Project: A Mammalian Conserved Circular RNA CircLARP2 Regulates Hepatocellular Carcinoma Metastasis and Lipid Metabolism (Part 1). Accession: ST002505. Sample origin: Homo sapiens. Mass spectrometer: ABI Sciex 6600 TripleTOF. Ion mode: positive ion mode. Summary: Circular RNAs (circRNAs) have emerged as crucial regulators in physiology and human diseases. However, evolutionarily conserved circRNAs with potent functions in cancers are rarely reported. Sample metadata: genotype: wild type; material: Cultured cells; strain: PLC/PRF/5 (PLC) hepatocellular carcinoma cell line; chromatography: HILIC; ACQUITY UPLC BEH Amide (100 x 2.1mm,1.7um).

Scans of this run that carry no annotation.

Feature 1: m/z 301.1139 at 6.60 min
70.067	333
84.043	333
99.060	333
130.049	666
152.050	333
169.069	999

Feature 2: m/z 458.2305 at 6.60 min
86.097	250
197.095	250
221.022	250
255.083	250
280.085	749
281.088	500
325.181	250
343.169	500
458.229	999

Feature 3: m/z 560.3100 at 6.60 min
383.074	470
383.085	157
447.227	313
487.121	157
517.206	157
560.317	999

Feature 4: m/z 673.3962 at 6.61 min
200.044	119
642.355	119
673.392	999

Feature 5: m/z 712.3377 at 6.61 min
455.232	84
668.184	84
673.392	84
712.334	999

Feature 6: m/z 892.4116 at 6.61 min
104.104	82
892.412	999

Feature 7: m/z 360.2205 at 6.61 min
70.063	333
72.081	666
85.027	999
97.027	333
112.037	333
116.069	333
127.033	333
145.049	666
163.058	666
163.066	333

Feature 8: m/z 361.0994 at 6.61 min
70.063	370
100.051	247
112.083	247
113.068	247
116.066	370
116.076	247
158.098	999
172.108	370
214.009	617
315.124	370

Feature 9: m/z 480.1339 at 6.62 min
233.114	500
245.134	500
304.204	999
323.121	500
331.217	500
365.150	999
419.253	999
463.233	999

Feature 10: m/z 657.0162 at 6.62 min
133.058	250
216.012	250
350.983	500
350.999	999
351.012	749
367.072	250
377.093	250
389.029	250
630.020	250
657.014	999

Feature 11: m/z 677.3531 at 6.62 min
216.009	999
280.083	999
521.969	999
522.059	999
659.145	999

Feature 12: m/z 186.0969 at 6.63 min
55.016	200
70.062	200
81.047	999
96.045	200
100.989	200
106.037	200
109.035	200
109.055	200
123.064	799
151.054	200

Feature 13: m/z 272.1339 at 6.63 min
83.060	333
125.066	333
138.971	333
140.998	666
150.980	999
152.078	333
153.053	333
153.071	666
168.001	999
195.064	666

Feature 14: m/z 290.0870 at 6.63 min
158.085	999
167.035	500

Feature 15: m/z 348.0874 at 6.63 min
70.068	500
98.979	500
136.059	999
216.063	500

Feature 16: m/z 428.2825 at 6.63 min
70.062	500
116.070	500
136.057	500
181.095	500
183.147	500
195.074	500
218.150	999
313.169	999
331.168	999
428.282	999

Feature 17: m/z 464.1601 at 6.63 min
160.038	999
342.999	500

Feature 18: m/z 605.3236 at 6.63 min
379.219	139
379.238	69
449.997	69
605.326	999

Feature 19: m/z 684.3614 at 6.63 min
341.016	200
429.058	400
429.082	200
429.105	400
528.998	200
667.338	200
684.354	999
684.369	599

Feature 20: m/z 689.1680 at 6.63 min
176.070	251
302.107	502
355.057	754
355.094	502
380.076	251
420.976	251
455.100	502
530.117	999
530.152	999
689.163	754

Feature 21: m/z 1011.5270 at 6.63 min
1011.170	163
1011.389	488
1011.429	484
1011.442	647
1011.545	999
1011.577	809
1011.800	325
1011.903	163
1011.930	163
1011.997	163

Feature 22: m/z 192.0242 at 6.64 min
56.049	184
62.984	184
84.046	999

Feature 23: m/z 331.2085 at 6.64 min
70.067	666
98.988	333
112.083	333
129.099	999
130.097	333
156.072	666
157.101	333
175.116	999
286.162	333

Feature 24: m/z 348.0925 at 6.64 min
136.059	500
330.069	999

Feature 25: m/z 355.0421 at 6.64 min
58.060	265
70.066	132
97.025	397
110.070	132
136.057	662
200.023	132
207.983	662
208.003	265
250.078	397
250.093	999

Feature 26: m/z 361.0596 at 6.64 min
70.063	167
100.044	100
112.089	100
115.087	100
134.057	134
158.101	134
170.011	134
175.120	134
214.004	999
215.116	134

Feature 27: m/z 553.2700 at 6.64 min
280.083	999
294.178	999
296.059	999
405.016	999
544.753	999
544.776	999

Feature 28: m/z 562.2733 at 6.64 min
220.018	66
448.210	66
545.238	263
545.261	329
562.271	999

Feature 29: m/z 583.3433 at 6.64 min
161.112	87
169.130	87
197.125	173
227.109	346
324.165	173
357.218	171
357.250	999
423.219	260
486.287	173
547.317	173

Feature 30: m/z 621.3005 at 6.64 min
621.008	228
621.156	114
621.191	114
621.222	114
621.306	999
621.352	228
621.776	114

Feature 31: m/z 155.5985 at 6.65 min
56.048	164
66.034	40
68.049	56
81.044	115
82.052	201
83.059	842
93.045	505
95.059	116
110.071	999

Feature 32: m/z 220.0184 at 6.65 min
62.981	999
104.995	999
205.168	500

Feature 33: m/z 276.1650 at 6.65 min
60.039	333
60.056	999
70.059	333
70.068	666
71.047	333
74.059	666
84.079	999
99.061	666
101.105	333
175.120	999

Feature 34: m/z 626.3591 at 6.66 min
582.312	59
582.367	30
608.327	30
626.367	999

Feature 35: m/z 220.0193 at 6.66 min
62.979	999
86.062	500
88.996	500

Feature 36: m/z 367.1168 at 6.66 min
70.063	339
146.022	87
150.979	87
165.989	109
168.003	999
213.121	259
220.030	139
250.056	109
262.060	155
367.118	472

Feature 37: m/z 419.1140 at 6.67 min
81.044	89
122.073	999
126.037	249
144.046	59
209.051	59
233.004	119
298.052	486
362.033	59
362.065	59
419.115	89

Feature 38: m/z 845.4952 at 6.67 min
287.159	15
717.394	31
717.428	15
842.829	15
842.849	31
845.499	999

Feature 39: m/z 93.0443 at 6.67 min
66.030	500
93.043	999

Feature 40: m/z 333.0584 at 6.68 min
84.078	200
108.043	200
121.994	200
124.001	200
129.109	400
133.034	200
140.008	400
167.990	599
178.059	799
185.999	999

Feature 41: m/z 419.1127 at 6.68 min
81.043	50
122.068	999
126.034	462
144.044	74
200.039	50
244.006	50
298.045	203
419.109	74

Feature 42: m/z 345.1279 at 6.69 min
84.049	250
114.055	250
124.039	250
138.053	500
165.040	250
186.074	250
196.045	250
196.070	250
237.067	500
345.126	999

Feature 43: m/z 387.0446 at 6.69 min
86.100	81
113.038	81
124.998	81
130.049	81
131.046	329
136.059	81
162.023	162
179.049	122
184.072	999
266.981	122

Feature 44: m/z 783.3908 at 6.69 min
229.115	90
269.092	45
269.109	45
372.164	90
549.324	45
697.017	45
765.360	45
777.710	45
783.391	999

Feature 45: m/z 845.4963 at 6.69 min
418.221	13
699.367	13
717.367	25
717.401	13
717.450	13
783.402	25
783.438	25
783.713	25
830.719	13
845.487	999

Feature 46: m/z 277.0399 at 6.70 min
60.043	330
84.043	999
102.055	549
112.037	220
130.049	649
148.052	220
148.058	439
162.019	330
187.047	330
187.060	330

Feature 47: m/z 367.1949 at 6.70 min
70.066	181
104.989	78
150.981	78
155.080	173
165.987	104
168.007	999
213.123	177
233.028	78
250.062	78
262.074	104

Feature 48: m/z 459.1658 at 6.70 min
70.063	167
116.067	167
116.079	167
129.099	167
141.079	167
197.095	333
327.142	333
344.182	333
362.196	500
459.162	999

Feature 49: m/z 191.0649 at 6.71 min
74.022	999
88.044	999

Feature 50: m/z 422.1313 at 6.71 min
228.038	250
245.055	250
245.061	999
257.066	749
299.067	250
299.086	250
359.101	250
377.093	250

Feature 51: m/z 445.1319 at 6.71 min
70.062	333
129.102	333
184.065	666
199.114	333
203.144	333
211.142	333
217.143	333
243.101	333
325.095	999
429.149	666

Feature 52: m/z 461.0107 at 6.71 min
147.111	333
201.116	333
206.046	333
241.998	999
242.011	666
246.189	333
442.981	333
461.007	666

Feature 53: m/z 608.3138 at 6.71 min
70.065	250
167.086	250
178.059	500
195.084	500
195.094	250
316.167	250
563.235	500
590.275	500
591.248	500
591.269	999

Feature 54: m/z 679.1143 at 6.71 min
136.056	330
136.064	876
232.064	110
232.089	220
425.109	110
428.000	220
428.020	999
522.432	110
524.042	330
542.074	330

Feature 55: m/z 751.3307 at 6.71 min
575.055	201
751.333	999

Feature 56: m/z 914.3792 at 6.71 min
913.949	150
914.136	150
914.272	150
914.327	150
914.374	999
914.403	745
914.454	598
914.518	598
914.565	150
914.595	150

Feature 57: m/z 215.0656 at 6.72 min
70.065	999

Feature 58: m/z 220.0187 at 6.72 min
62.976	999

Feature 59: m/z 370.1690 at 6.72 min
110.067	500
156.063	500
156.083	500
167.983	500
170.003	999
170.992	999
250.089	500

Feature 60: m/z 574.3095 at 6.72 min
70.060	500
189.107	500
210.082	500
282.149	500
405.005	500
405.050	500
427.018	999
429.149	500
517.305	999
556.296	500

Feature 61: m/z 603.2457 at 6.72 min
70.067	107
104.053	71
155.078	36
195.080	36
326.124	36
434.018	36
457.177	36
504.177	36
504.212	36
603.240	999

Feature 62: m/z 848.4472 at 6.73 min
104.054	500
735.372	500
830.465	999

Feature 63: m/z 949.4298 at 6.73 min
650.317	11
746.392	11
790.372	11
843.429	11
844.429	11
848.452	11
946.429	11
946.486	11
946.533	11
949.428	999

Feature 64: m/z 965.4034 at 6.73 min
836.408	48
949.367	48
949.419	95
962.357	48
962.427	48
965.415	999

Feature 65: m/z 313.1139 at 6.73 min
91.054	48
93.045	48
95.060	48
110.070	999
111.069	48
136.084	48
152.074	342
156.072	48
180.070	48
295.097	48

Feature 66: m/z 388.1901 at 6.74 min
72.080	82
86.100	163
87.096	82
89.061	82
124.997	123
129.099	123
184.074	999
185.074	681
254.127	82
255.101	123

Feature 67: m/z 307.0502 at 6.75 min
59.058	500
62.988	500
84.034	500
134.018	500
161.032	999
162.003	500
162.018	999
178.011	500
187.051	999
199.053	500

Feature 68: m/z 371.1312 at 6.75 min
60.057	200
70.066	200
110.067	200
129.059	400
136.064	999
171.995	400
175.109	400
175.124	400
255.159	400
266.992	400

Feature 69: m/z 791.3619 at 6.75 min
623.276	999
773.339	999
773.390	999
788.860	999
788.899	999

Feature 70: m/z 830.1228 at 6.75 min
435.152	95
483.060	999
717.673	95
761.338	95
795.294	95

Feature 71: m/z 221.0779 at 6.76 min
110.069	999

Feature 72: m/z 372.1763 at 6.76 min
104.101	999
104.113	500
124.936	500
184.072	500
204.087	500

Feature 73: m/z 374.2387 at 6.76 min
84.086	666
98.986	333
116.067	333
129.099	666
130.097	333
143.115	333
204.133	999
374.233	666

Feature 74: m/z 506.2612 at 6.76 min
129.104	999
246.182	999
476.026	999
488.248	999
506.262	999

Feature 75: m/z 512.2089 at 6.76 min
136.063	999
512.211	999

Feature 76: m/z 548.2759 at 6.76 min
70.066	500
141.099	500
169.089	500
464.223	999
530.315	500
548.275	500

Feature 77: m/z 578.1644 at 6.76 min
56.055	250
70.062	749
326.124	250
360.135	250
409.099	250
409.136	749
409.156	999
422.971	250

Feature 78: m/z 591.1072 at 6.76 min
70.062	333
120.072	333
205.098	666
291.152	666
307.059	666
329.031	333
486.266	333
488.251	999
488.267	666
489.217	333

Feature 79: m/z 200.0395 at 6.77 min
72.084	999
98.973	999
129.105	500

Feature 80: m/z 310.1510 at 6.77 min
84.078	999
98.054	999
176.985	999
213.132	999

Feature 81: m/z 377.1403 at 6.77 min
62.982	200
74.058	200
129.099	200
198.984	200
200.048	999
229.981	400
247.980	200
248.149	200
282.147	400
347.121	599

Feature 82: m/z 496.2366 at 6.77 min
89.057	333
133.086	999
177.101	333
339.102	333
381.165	999
381.189	333
399.192	999

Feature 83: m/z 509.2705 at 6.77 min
70.061	250
170.090	999
299.135	250
509.276	749

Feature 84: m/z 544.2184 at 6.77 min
136.058	333
473.167	333
544.219	999

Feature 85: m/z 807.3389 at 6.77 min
702.315	500
702.341	999
702.356	500
702.691	999
789.330	500

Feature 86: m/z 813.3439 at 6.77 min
807.332	999

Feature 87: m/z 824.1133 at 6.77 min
477.057	261
824.124	999

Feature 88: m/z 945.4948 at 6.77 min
944.944	62
945.008	125
945.319	125
945.367	187
945.484	999
945.574	125
945.695	125
945.786	125
945.907	125
945.959	187

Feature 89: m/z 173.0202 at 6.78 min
55.057	333
80.970	333
98.986	999
98.993	333

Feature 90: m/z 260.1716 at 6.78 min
46.061	141
70.062	999
71.050	71
84.078	71
86.099	71
88.089	141
106.114	141
127.005	141
172.104	141
173.101	141

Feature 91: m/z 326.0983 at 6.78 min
152.035	999
210.117	999
246.134	999

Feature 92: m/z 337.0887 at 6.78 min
59.057	82
69.032	163
85.030	163
98.983	999
111.041	82
129.048	82
173.018	443

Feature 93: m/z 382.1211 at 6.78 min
131.995	500
134.046	999
136.030	500
138.050	500
195.072	500
235.010	500
235.021	500
267.050	500
267.066	999
285.067	999

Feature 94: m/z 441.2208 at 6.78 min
70.062	500
144.059	250
167.074	250
169.132	250
175.120	999
197.105	250
295.155	500
376.171	250
393.186	250
441.223	749

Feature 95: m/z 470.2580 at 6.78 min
70.062	200
129.101	200
198.118	200
213.126	999
213.146	200
314.984	200

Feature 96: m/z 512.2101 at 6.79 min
136.059	666
415.132	333
415.163	666
415.178	333
512.217	999

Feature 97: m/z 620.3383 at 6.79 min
70.063	500
104.051	999
126.052	500
229.093	500
229.106	500
543.976	500
544.314	500
576.333	500
576.667	500

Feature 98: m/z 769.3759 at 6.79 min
326.119	122
437.203	61
552.250	61
623.315	61
685.266	122
704.990	61
769.366	999

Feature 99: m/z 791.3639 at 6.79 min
623.294	21
709.602	21
769.378	21
788.935	21
791.372	999

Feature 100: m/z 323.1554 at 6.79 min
126.055	500
166.065	999
